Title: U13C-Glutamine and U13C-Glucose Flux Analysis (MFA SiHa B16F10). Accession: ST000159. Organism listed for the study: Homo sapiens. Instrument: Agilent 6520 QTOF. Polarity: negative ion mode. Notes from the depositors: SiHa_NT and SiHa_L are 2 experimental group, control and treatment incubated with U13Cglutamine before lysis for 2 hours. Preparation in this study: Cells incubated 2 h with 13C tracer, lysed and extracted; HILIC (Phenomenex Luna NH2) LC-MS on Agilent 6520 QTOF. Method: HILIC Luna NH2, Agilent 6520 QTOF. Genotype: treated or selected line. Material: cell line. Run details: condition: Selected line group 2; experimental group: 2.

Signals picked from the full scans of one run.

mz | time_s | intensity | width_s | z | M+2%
1040.037 | 120 | 8.8e3 | 4 | 1 | -
186.973 | 133 | 4.8e3 | 31 | - | -
446.192 | 137 | 3.8e3 | 30 | - | -
343.170 | 139 | 7.4e3 | 23 | 1 | 12
473.218 | 140 | 1.1e4 | 26 | 1 | -
205.159 | 141 | 9.0e3 | 26 | - | -
219.175 | 141 | 3.6e3 | 23 | 1 | -
445.186 | 143 | 1.3e4 | 25 | - | -
255.232 | 146 | 8.9e3 | 19 | 1 | -
178.087 | 147 | 4.1e3 | 22 | - | -
551.343 | 148 | 5.6e3 | 14 | - | -
653.533 | 148 | 4.6e3 | 18 | 1 | -
656.548 | 148 | 3.7e3 | 19 | 1 | 34
701.587 | 150 | 6.6e3 | 15 | 1 | -
239.059 | 151 | 2.4e4 | 11 | 1 | 13
313.078 | 151 | 2.0e4 | 11 | 1 | 19
223.030 | 151 | 1.9e4 | 10 | - | -
59.015 | 151 | 1.1e4 | 35 | - | -
91.022 | 151 | 3.7e3 | 9 | - | -
165.041 | 152 | 2.1e4 | 11 | 1 | -
641.571 | 152 | 1.0e4 | 13 | 1 | 23
281.248 | 152 | 9.2e3 | 16 | - | -
599.231 | 152 | 7.1e3 | 22 | 1 | 22
149.009 | 152 | 5.3e3 | 11 | - | -
465.165 | 152 | 5.0e3 | 16 | - | -
297.047 | 152 | 4.5e3 | 12 | 1 | 25
224.029 | 152 | 4.0e3 | 11 | - | -
617.482 | 152 | 3.5e3 | 13 | 1 | -
405.155 | 153 | 2.5e4 | 14 | 1 | 14
211.079 | 153 | 1.0e4 | 11 | - | -
331.267 | 153 | 9.6e3 | 7 | 1 | -
285.098 | 153 | 7.8e3 | 15 | - | -
441.133 | 153 | 6.4e3 | 17 | - | -
677.547 | 153 | 4.2e3 | 23 | 1 | 84
233.154 | 154 | 8.5e3 | 9 | 1 | -
93.034 | 154 | 4.7e3 | 13 | - | -
289.058 | 154 | 4.6e3 | 17 | 1 | -
271.100 | 155 | 1.1e4 | 14 | 1 | 8
235.180 | 155 | 5.0e3 | 11 | - | -
391.288 | 156 | 9.5e3 | 31 | - | -
264.160 | 157 | 2.0e4 | 11 | - | -
265.159 | 158 | 5.4e3 | 7 | - | -
580.361 | 158 | 5.2e3 | 14 | 1 | -
417.072 | 158 | 4.3e3 | 18 | 1 | -
554.344 | 160 | 6.5e3 | 15 | 1 | -
582.367 | 160 | 3.6e3 | 16 | - | -
736.136 | 163 | 4.7e3 | 13 | 1 | 19
265.152 | 164 | 5.1e3 | 5 | - | -
388.155 | 165 | 3.9e4 | 16 | 1 | 5
666.059 | 173 | 7.4e3 | 14 | 1 | 17
215.033 | 174 | 6.1e3 | 59 | - | -
865.502 | 178 | 1.4e4 | 18 | 1 | -
868.516 | 178 | 6.9e3 | 18 | - | -
867.515 | 179 | 7.2e3 | 19 | - | -
734.552 | 179 | 5.2e3 | 21 | - | -
473.281 | 179 | 3.7e3 | 17 | 1 | -
421.226 | 181 | 3.0e4 | 15 | 1 | -
735.538 | 181 | 4.8e3 | 23 | 1 | -
733.549 | 182 | 1.0e4 | 21 | - | -
869.523 | 182 | 4.4e3 | 19 | 1 | 84
759.565 | 183 | 1.9e4 | 21 | - | -
760.567 | 186 | 8.7e3 | 23 | - | -
465.304 | 187 | 3.9e4 | 16 | 1 | 11
293.179 | 187 | 5.7e3 | 16 | - | -
819.518 | 189 | 1.9e4 | 18 | 1 | -
825.540 | 189 | 4.0e3 | 23 | - | -
309.173 | 190 | 4.0e3 | 17 | 1 | -
822.529 | 191 | 6.7e3 | 22 | - | -
367.104 | 192 | 5.0e3 | 49 | - | -
464.313 | 193 | 5.4e3 | 19 | - | -
462.299 | 193 | 3.8e3 | 17 | - | -
823.535 | 194 | 4.0e3 | 27 | 1 | -
339.199 | 195 | 1.0e4 | 16 | 1 | 11
747.562 | 195 | 7.4e3 | 21 | - | -
492.345 | 195 | 6.8e3 | 19 | 1 | 13
480.308 | 195 | 5.5e3 | 18 | - | -
478.294 | 195 | 4.7e3 | 19 | 1 | -
265.147 | 196 | 2.2e4 | 17 | 1 | 7
436.282 | 196 | 6.8e3 | 16 | 1 | 11
500.277 | 196 | 5.3e3 | 19 | 1 | -
221.052 | 197 | 3.8e4 | 97 | - | -
325.184 | 197 | 2.6e4 | 16 | 1 | 7
223.050 | 197 | 1.3e4 | 101 | - | -
373.125 | 199 | 4.3e4 | 66 | - | -
311.168 | 200 | 2.9e4 | 16 | 1 | 7
372.127 | 200 | 1.4e4 | 60 | - | -
374.138 | 200 | 7.7e3 | 73 | - | -
297.152 | 206 | 1.3e4 | 16 | 1 | -
761.580 | 210 | 5.5e4 | 29 | 1 | 32
616.470 | 210 | 8.0e3 | 27 | - | -
687.543 | 211 | 6.0e3 | 28 | 1 | -
745.502 | 214 | 6.3e3 | 21 | 1 | -
777.576 | 214 | 5.3e3 | 20 | 1 | -
209.083 | 214 | 4.0e3 | 19 | - | -
719.485 | 215 | 7.2e3 | 19 | 1 | -
207.136 | 216 | 4.6e3 | 20 | 1 | -
328.234 | 217 | 4.8e3 | 19 | - | -
513.316 | 217 | 4.6e3 | 18 | - | -
737.528 | 219 | 3.6e3 | 43 | - | -
677.476 | 219 | 3.5e3 | 20 | - | -
327.233 | 220 | 1.6e4 | 19 | - | -
679.491 | 220 | 3.6e3 | 21 | - | -
329.248 | 221 | 9.7e3 | 20 | 1 | -
305.246 | 223 | 4.6e3 | 20 | - | -
331.261 | 223 | 3.7e3 | 21 | - | -
303.232 | 224 | 2.0e4 | 18 | 1 | -
725.511 | 225 | 3.5e3 | 40 | - | -
283.264 | 226 | 1.9e5 | 20 | 1 | 4
469.346 | 226 | 1.3e4 | 19 | 1 | -
241.072 | 226 | 5.0e3 | 20 | - | -
301.217 | 227 | 1.1e4 | 18 | - | -
379.243 | 227 | 7.4e3 | 7 | - | -
281.248 | 228 | 5.8e4 | 20 | 1 | -
748.523 | 228 | 2.8e4 | 27 | - | -
832.654 | 228 | 6.2e3 | 29 | 1 | 27
723.506 | 228 | 4.3e3 | 51 | - | -
776.549 | 229 | 2.4e4 | 26 | 1 | 23
779.554 | 229 | 9.7e3 | 28 | 1 | -
279.232 | 229 | 7.8e3 | 21 | 1 | -
467.326 | 229 | 6.6e3 | 24 | - | -
267.233 | 229 | 3.4e3 | 22 | - | -
747.518 | 231 | 5.9e4 | 25 | - | -
750.527 | 231 | 5.6e4 | 24 | 1 | 29
753.537 | 231 | 3.3e4 | 25 | 1 | 39
187.006 | 231 | 1.1e4 | 16 | 1 | -
757.550 | 231 | 8.0e3 | 25 | - | -
758.554 | 231 | 7.5e3 | 23 | - | -
759.556 | 231 | 6.5e3 | 26 | - | -
724.511 | 231 | 6.0e3 | 27 | - | -
773.533 | 232 | 2.6e4 | 27 | 1 | -
749.526 | 232 | 1.4e4 | 26 | - | -
722.503 | 232 | 8.4e3 | 39 | - | -
351.220 | 233 | 4.9e3 | 22 | 1 | -
255.233 | 234 | 2.4e5 | 20 | 1 | 3
441.316 | 234 | 1.2e4 | 21 | 1 | 8
760.557 | 234 | 4.9e3 | 24 | - | -
721.501 | 235 | 1.8e4 | 33 | - | -
283.163 | 235 | 6.6e3 | 37 | - | -
253.217 | 237 | 1.5e4 | 20 | 1 | -
297.243 | 237 | 7.4e3 | 25 | 1 | -
212.088 | 237 | 4.0e3 | 50 | - | -
312.165 | 237 | 3.5e3 | 42 | - | -
318.178 | 238 | 6.9e3 | 43 | - | -
241.216 | 239 | 5.6e3 | 23 | 1 | -
705.507 | 240 | 6.8e3 | 28 | 1 | -
375.140 | 242 | 1.8e4 | 68 | - | -
315.167 | 242 | 1.5e4 | 43 | - | -
317.174 | 243 | 1.9e4 | 45 | - | -
227.201 | 243 | 1.1e4 | 27 | 1 | -
736.501 | 244 | 3.8e3 | 42 | - | -
378.146 | 245 | 3.4e4 | 68 | - | -
564.230 | 245 | 4.6e3 | 35 | - | -
130.087 | 246 | 5.2e5 | 48 | - | -
316.170 | 246 | 2.5e5 | 45 | - | -
379.145 | 246 | 9.7e4 | 68 | - | -
381.159 | 246 | 1.5e4 | 65 | - | -
187.090 | 246 | 1.4e4 | 69 | - | -
89.042 | 246 | 6.7e3 | 85 | - | -
377.147 | 246 | 4.8e3 | 70 | - | -
132.092 | 246 | 3.9e3 | 44 | - | -
707.520 | 247 | 4.3e3 | 26 | 1 | 28
289.051 | 248 | 7.5e3 | 87 | - | -
380.159 | 248 | 6.3e3 | 65 | - | -
154.062 | 248 | 3.8e3 | 57 | - | -
181.071 | 249 | 1.6e4 | 79 | 1 | -
167.065 | 249 | 1.5e4 | 53 | - | -
131.090 | 250 | 3.8e4 | 48 | - | -
565.228 | 250 | 1.0e4 | 43 | - | -
762.514 | 250 | 6.6e3 | 11 | - | -
881.520 | 251 | 4.3e3 | 21 | - | -
100.031 | 251 | 3.8e3 | 86 | - | -
883.534 | 252 | 2.6e4 | 19 | 1 | -
136.051 | 252 | 5.4e3 | 58 | - | -
720.496 | 253 | 1.2e4 | 36 | - | -
74.024 | 253 | 7.9e3 | 61 | - | -
185.076 | 254 | 1.3e5 | 52 | - | -
92.035 | 254 | 4.3e4 | 62 | - | -
123.048 | 254 | 2.1e4 | 61 | - | -
857.518 | 254 | 1.8e4 | 19 | 1 | -
860.531 | 254 | 1.1e4 | 23 | - | -
184.073 | 254 | 9.0e3 | 48 | - | -
243.064 | 254 | 4.6e3 | 37 | - | -
157.036 | 254 | 3.5e3 | 42 | - | -
118.041 | 255 | 2.5e4 | 83 | - | -
149.054 | 255 | 9.3e3 | 68 | - | -
869.555 | 255 | 7.3e3 | 21 | 1 | 53
843.544 | 255 | 3.4e3 | 26 | 1 | -
61.021 | 256 | 1.7e4 | 76 | - | -
269.212 | 256 | 1.3e4 | 26 | 1 | -
859.530 | 256 | 9.2e3 | 25 | - | -
909.550 | 256 | 9.2e3 | 24 | 1 | -
269.147 | 256 | 8.1e3 | 41 | - | -
342.159 | 256 | 4.9e3 | 72 | - | -
833.518 | 257 | 5.0e3 | 24 | 1 | -
304.161 | 257 | 4.0e3 | 40 | - | -
105.038 | 259 | 8.9e3 | 73 | - | -
912.566 | 259 | 7.1e3 | 34 | 1 | -
293.176 | 260 | 6.1e3 | 27 | - | -
199.170 | 262 | 4.8e3 | 27 | 1 | -
911.564 | 263 | 1.0e4 | 37 | - | -
914.576 | 264 | 3.8e3 | 52 | 1 | 40
310.150 | 265 | 1.6e4 | 65 | - | -
301.151 | 265 | 9.3e3 | 41 | - | -
302.155 | 266 | 1.5e5 | 40 | 1 | -
244.137 | 266 | 4.1e3 | 26 | - | -
885.550 | 269 | 8.4e4 | 36 | 1 | -
405.154 | 270 | 1.5e4 | 260 | - | -
890.571 | 270 | 6.9e3 | 70 | 1 | 46
775.548 | 273 | 8.7e3 | 40 | - | -
889.566 | 274 | 1.2e4 | 69 | - | -
328.145 | 275 | 5.0e3 | 48 | 1 | -
861.548 | 276 | 1.1e4 | 57 | 1 | -
838.544 | 276 | 7.3e3 | 44 | 1 | -
285.107 | 276 | 5.5e3 | 46 | - | -
243.063 | 277 | 4.5e3 | 17 | - | -
118.073 | 278 | 4.8e3 | 34 | - | -
835.534 | 279 | 1.0e4 | 47 | 1 | -
255.132 | 280 | 1.1e4 | 36 | 1 | -
470.228 | 280 | 4.0e3 | 42 | - | -
116.072 | 282 | 4.9e5 | 57 | 1 | -
837.539 | 282 | 3.6e3 | 59 | - | -
271.102 | 283 | 1.1e4 | 53 | 1 | -
297.139 | 283 | 6.1e3 | 48 | - | -
185.147 | 284 | 3.7e3 | 10 | - | -
296.135 | 288 | 4.3e4 | 45 | - | -
465.172 | 290 | 5.1e3 | 67 | - | -
171.138 | 292 | 5.8e3 | 37 | 1 | -
840.564 | 293 | 3.9e3 | 43 | 1 | -
253.123 | 295 | 6.6e3 | 27 | - | -
310.142 | 295 | 5.1e3 | 25 | - | -
303.139 | 296 | 5.7e3 | 25 | - | -
790.556 | 298 | 5.6e3 | 47 | 1 | 45
350.154 | 300 | 4.1e4 | 28 | - | -
157.123 | 301 | 2.6e4 | 35 | - | -
816.574 | 303 | 4.3e3 | 41 | 1 | 48
518.228 | 304 | 3.8e3 | 38 | - | -
819.580 | 304 | 3.7e3 | 38 | 1 | -
147.045 | 305 | 2.0e4 | 38 | - | -
351.150 | 306 | 6.3e3 | 32 | - | -
345.135 | 307 | 7.0e3 | 40 | - | -
165.074 | 308 | 3.3e4 | 37 | - | -
376.146 | 308 | 4.1e3 | 40 | - | -
344.134 | 310 | 3.2e4 | 40 | - | -
164.071 | 311 | 3.3e5 | 38 | - | -
389.164 | 311 | 1.0e4 | 27 | - | -
166.076 | 311 | 3.7e3 | 37 | - | -
866.578 | 312 | 7.0e3 | 42 | 1 | -
865.568 | 313 | 4.7e3 | 69 | - | -
334.129 | 314 | 8.9e3 | 34 | - | -
390.157 | 314 | 4.8e3 | 27 | - | -
773.532 | 314 | 4.1e3 | 37 | - | -
366.116 | 314 | 3.6e3 | 47 | - | -
373.126 | 315 | 4.3e3 | 12 | - | -
333.098 | 315 | 3.4e3 | 44 | - | -
129.055 | 316 | 5.0e4 | 48 | - | -
863.564 | 316 | 1.4e4 | 38 | 1 | -
746.512 | 318 | 1.5e4 | 43 | - | -
203.082 | 319 | 1.0e5 | 32 | 1 | -
323.106 | 319 | 6.0e3 | 45 | 1 | -
88.041 | 319 | 4.4e3 | 86 | - | -
498.288 | 319 | 3.6e3 | 31 | - | -
764.523 | 320 | 8.3e3 | 50 | 1 | -
248.972 | 320 | 7.5e3 | 470 | - | -
493.195 | 321 | 5.8e3 | 24 | - | -
367.107 | 321 | 4.2e3 | 44 | - | -
772.528 | 322 | 6.9e3 | 38 | - | -
421.173 | 322 | 3.8e3 | 32 | 1 | -
307.112 | 323 | 8.0e4 | 48 | 1 | -
148.043 | 323 | 4.3e4 | 48 | - | -
383.145 | 323 | 1.6e4 | 33 | 1 | 6
171.103 | 323 | 1.0e4 | 53 | 1 | -
215.032 | 324 | 7.3e3 | 54 | - | -
309.112 | 326 | 7.2e3 | 40 | - | -
460.184 | 326 | 5.0e3 | 31 | 1 | -
615.231 | 326 | 4.1e3 | 24 | 1 | 23
229.133 | 328 | 6.1e3 | 50 | 1 | -
343.089 | 328 | 3.6e3 | 20 | - | -
328.108 | 333 | 1.1e4 | 38 | - | -
179.056 | 334 | 1.7e5 | 84 | - | -
239.076 | 336 | 3.7e4 | 76 | 1 | 4
180.059 | 338 | 1.2e4 | 84 | - | -
161.045 | 340 | 7.9e3 | 91 | 1 | -
370.107 | 345 | 1.4e4 | 45 | - | -
359.119 | 346 | 6.4e3 | 64 | - | -
221.014 | 347 | 7.6e3 | 40 | - | -
239.023 | 347 | 3.5e3 | 46 | - | -
201.038 | 349 | 4.5e3 | 47 | - | -
114.056 | 350 | 7.2e3 | 53 | - | -
61.989 | 353 | 6.4e3 | 43 | - | -
722.512 | 358 | 2.1e4 | 68 | - | -
852.607 | 358 | 3.8e3 | 51 | 1 | -
723.515 | 360 | 1.0e4 | 67 | 1 | 32
343.088 | 372 | 3.4e3 | 27 | - | -
749.530 | 373 | 1.1e4 | 79 | - | -
343.092 | 375 | 3.7e3 | 69 | - | -
748.528 | 376 | 2.1e4 | 56 | - | -
751.538 | 380 | 4.2e3 | 65 | 1 | -
774.544 | 383 | 5.1e3 | 49 | - | -
171.006 | 389 | 1.1e4 | 85 | - | -
389.126 | 397 | 4.1e3 | 56 | - | -
353.147 | 401 | 5.6e3 | 175 | - | -
165.057 | 401 | 4.0e3 | 13 | - | -
317.120 | 402 | 3.9e3 | 90 | - | -
319.126 | 403 | 8.7e3 | 97 | 1 | -
371.059 | 403 | 6.7e3 | 21 | - | -
352.083 | 403 | 4.9e3 | 84 | - | -
130.053 | 404 | 5.0e3 | 76 | - | -
245.089 | 405 | 4.7e3 | 81 | 1 | -
574.482 | 405 | 4.0e3 | 40 | 1 | -
318.099 | 406 | 9.1e3 | 90 | - | -
256.095 | 406 | 3.4e3 | 85 | - | -
316.116 | 407 | 2.7e4 | 99 | - | -
242.079 | 408 | 1.6e4 | 102 | - | -
572.481 | 409 | 7.5e3 | 39 | 1 | -
154.946 | 410 | 9.5e3 | 173 | - | -
980.019 | 411 | 4.0e5 | 4 | 1 | 4
119.036 | 411 | 7.5e4 | 5 | 1 | -
1040.042 | 411 | 5.8e4 | 3 | 1 | 6
805.987 | 411 | 5.3e4 | 4 | 1 | 2
955.974 | 411 | 4.6e4 | 4 | 1 | 32
966.003 | 411 | 4.5e4 | 3 | 1 | 14
996.012 | 411 | 2.3e4 | 4 | 1 | 5
982.995 | 411 | 1.3e4 | 4 | - | -
1001.922 | 411 | 1.0e4 | 4 | 1 | -
999.923 | 411 | 9.4e3 | 4 | 1 | -
705.993 | 411 | 8.1e3 | 4 | 1 | -
691.978 | 411 | 5.1e3 | 4 | - | -
261.062 | 411 | 4.2e3 | 5 | - | -
1030.013 | 411 | 3.7e3 | 7 | - | -
792.571 | 412 | 5.1e3 | 55 | - | -
536.504 | 413 | 6.2e3 | 38 | 1 | -
823.593 | 418 | 4.6e3 | 60 | - | -
120.038 | 421 | 4.0e3 | 5 | - | -
805.986 | 422 | 3.7e4 | 4 | 1 | -
1040.040 | 422 | 2.7e4 | 3 | 1 | -
966.001 | 422 | 2.7e4 | 3 | 1 | -
982.997 | 422 | 8.1e3 | 4 | 1 | -
1001.918 | 422 | 6.9e3 | 5 | - | -
999.922 | 422 | 6.7e3 | 5 | - | -
596.525 | 423 | 7.1e3 | 40 | - | -
465.173 | 423 | 5.3e3 | 87 | - | -
172.957 | 425 | 1.5e4 | 179 | - | -
597.528 | 426 | 3.4e3 | 39 | - | -
285.098 | 427 | 6.6e3 | 214 | - | -
820.581 | 428 | 8.9e3 | 58 | - | -
818.591 | 429 | 1.8e4 | 60 | - | -
822.598 | 429 | 5.6e3 | 59 | - | -
790.540 | 429 | 4.2e3 | 40 | - | -
980.016 | 433 | 2.3e5 | 5 | 1 | -
119.036 | 433 | 6.3e4 | 4 | 1 | -
805.984 | 433 | 3.3e4 | 4 | 1 | -
965.999 | 433 | 2.6e4 | 3 | 1 | 17
1040.037 | 433 | 2.5e4 | 3 | 1 | 6
821.595 | 433 | 1.0e4 | 57 | - | -
982.996 | 433 | 7.9e3 | 4 | 1 | -
999.919 | 433 | 7.4e3 | 4 | 1 | 96
705.990 | 433 | 5.5e3 | 4 | 1 | -
956.973 | 434 | 4.9e3 | 5 | - | -
997.013 | 434 | 3.6e3 | 5 | 1 | -
819.594 | 435 | 9.4e3 | 58 | - | -
242.175 | 436 | 4.3e3 | 22 | - | -
160.043 | 437 | 4.7e3 | 17 | - | -
211.077 | 439 | 3.9e3 | 113 | - | -
193.061 | 440 | 3.6e3 | 10 | - | -
834.528 | 441 | 1.8e4 | 28 | 1 | -
193.057 | 441 | 3.5e3 | 48 | - | -
192.066 | 443 | 1.5e4 | 19 | - | -
437.168 | 443 | 1.1e4 | 49 | - | -
599.231 | 443 | 4.3e3 | 119 | - | -
844.605 | 447 | 5.0e3 | 73 | - | -
440.178 | 449 | 3.5e3 | 48 | - | -
176.040 | 452 | 1.1e4 | 33 | - | -
836.543 | 454 | 2.1e4 | 41 | 1 | -
810.528 | 460 | 4.7e3 | 38 | - | -
716.523 | 462 | 4.8e3 | 55 | - | -
202.048 | 463 | 7.0e3 | 60 | - | -
406.156 | 465 | 5.7e3 | 104 | - | -
121.029 | 466 | 3.7e3 | 22 | - | -
163.039 | 467 | 6.9e3 | 47 | - | -
766.538 | 468 | 1.5e4 | 50 | 1 | -
146.027 | 470 | 7.1e3 | 31 | - | -
190.053 | 470 | 3.9e3 | 25 | 1 | -
383.120 | 471 | 7.3e3 | 45 | - | -
180.065 | 474 | 2.7e5 | 48 | 1 | -
786.528 | 474 | 2.0e4 | 33 | 1 | -
742.538 | 474 | 7.2e3 | 54 | 1 | -
392.137 | 475 | 4.0e3 | 57 | - | -
760.512 | 477 | 1.8e4 | 36 | - | -
381.109 | 477 | 3.5e3 | 44 | - | -
178.049 | 478 | 2.1e4 | 29 | - | -
327.062 | 478 | 6.7e3 | 31 | - | -
166.017 | 479 | 3.4e3 | 28 | - | -
813.546 | 480 | 4.7e3 | 45 | - | -
761.516 | 481 | 8.5e3 | 36 | 1 | -
812.543 | 484 | 8.5e3 | 43 | - | -
126.003 | 484 | 5.3e3 | 34 | - | -
271.002 | 485 | 5.4e3 | 31 | - | -
249.021 | 486 | 3.6e3 | 26 | - | -
124.006 | 488 | 9.9e4 | 35 | 1 | -
1040.040 | 491 | 1.2e4 | 5 | - | -
